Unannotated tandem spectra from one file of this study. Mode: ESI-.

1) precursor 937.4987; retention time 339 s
416.146 65
852.764 75
855.507 1000
879.540 65

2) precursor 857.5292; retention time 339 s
241.008 1000

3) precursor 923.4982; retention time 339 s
355.050 11
433.222 39
471.712 11
593.277 11
730.416 11
777.338 13
836.345 13
920.944 11
923.500 1000

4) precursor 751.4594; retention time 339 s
136.956 5
136.964 24
277.216 9
279.226 19
283.259 5
413.199 67
415.217 27
433.231 5
508.331 15
693.419 15
693.449 79
749.076 7
751.455 1000

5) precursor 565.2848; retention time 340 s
45.997 122
61.982 249
196.040 249
236.025 122
265.213 107
279.228 371
283.261 619
463.264 107
478.786 122
480.298 619
480.335 498
503.293 249
504.294 371
505.300 249
565.292 1000

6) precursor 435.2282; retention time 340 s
59.014 100
61.982 49
152.996 1000
242.212 43
253.211 100

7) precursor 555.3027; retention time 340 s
59.014 68
61.986 225
180.020 34
253.216 22
254.219 88
255.236 386
256.236 588
281.249 167
408.222 56
478.295 22
480.310 155
481.319 1000

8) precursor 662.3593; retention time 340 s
59.014 76
141.016 1000
281.255 151
506.295 37
506.324 516

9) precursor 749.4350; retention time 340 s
136.964 26
277.216 29
281.248 11
413.210 131
431.213 11
506.325 20
691.429 104
749.441 1000

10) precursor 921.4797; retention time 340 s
78.956 18
153.000 27
423.457 8
431.215 27
433.222 18
507.266 8
829.486 18
893.498 8
921.480 790
921.489 1000

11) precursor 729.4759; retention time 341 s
364.216 428
406.894 428
609.329 428
666.327 490
671.461 1000

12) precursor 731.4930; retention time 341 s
152.993 13
277.192 13
277.211 39
278.231 13
391.214 26
419.247 26
644.437 39
671.506 13
673.478 39
731.482 1000

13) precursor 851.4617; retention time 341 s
413.211 99
480.286 99
480.308 198
498.251 48
581.225 42
691.422 147
693.456 147
833.516 446
833.552 99
851.466 1000

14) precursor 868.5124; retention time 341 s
226.824 114
330.192 114
693.420 130
695.472 530
726.408 114
777.418 130
777.477 265
790.396 114
822.468 130
822.484 265
868.509 1000

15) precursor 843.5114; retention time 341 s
480.318 38
650.375 16
797.485 38
843.508 1000

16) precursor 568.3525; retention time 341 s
152.991 29
196.033 25
242.083 25
269.240 87
467.297 25
480.288 87
492.298 25
494.339 228
494.364 1000
509.654 25

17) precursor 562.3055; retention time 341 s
196.032 193
236.029 71
280.240 36
281.251 53
283.261 915
480.304 1000
502.286 36
562.301 36

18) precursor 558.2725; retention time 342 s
61.985 54
196.033 54
279.228 1000
283.260 54
476.271 410
506.330 36
508.333 72
558.274 36

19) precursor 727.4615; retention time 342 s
252.885 15
277.218 45
282.259 13
391.201 15
413.199 30
431.213 15
478.293 30
669.447 75
727.455 1000

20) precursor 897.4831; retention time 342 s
375.170 28
422.228 28
810.416 28
897.490 1000

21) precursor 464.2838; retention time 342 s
196.036 34
214.046 28
267.232 1000

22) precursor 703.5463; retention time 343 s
140.008 17
701.327 35
703.544 1000

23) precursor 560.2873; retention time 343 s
196.034 80
281.246 655
478.293 1000
560.280 23

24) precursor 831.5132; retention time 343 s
831.496 1000

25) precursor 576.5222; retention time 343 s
59.016 27
224.069 27
277.221 1000
281.251 41
478.299 51
502.296 938

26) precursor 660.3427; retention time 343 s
59.014 118
141.018 1000
277.134 20
279.243 169
502.726 20
504.316 261
642.213 47

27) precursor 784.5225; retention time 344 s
78.956 15
152.994 17
415.224 30
417.231 78
419.248 48
435.255 17
437.263 16
697.475 692
784.514 1000

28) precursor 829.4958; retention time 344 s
253.215 598
277.209 803
474.260 1000
476.272 803
551.263 803
669.449 1000
671.455 1000
671.484 598
742.463 803
807.483 598

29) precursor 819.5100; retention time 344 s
466.318 30
480.288 15
481.300 45
805.486 75
819.519 1000

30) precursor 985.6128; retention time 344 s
311.295 67
464.297 76
466.297 806
466.325 388
474.250 76
476.278 1000
478.295 573
482.354 67
506.341 156
508.344 388
820.524 76
821.525 233
941.713 67
985.608 312
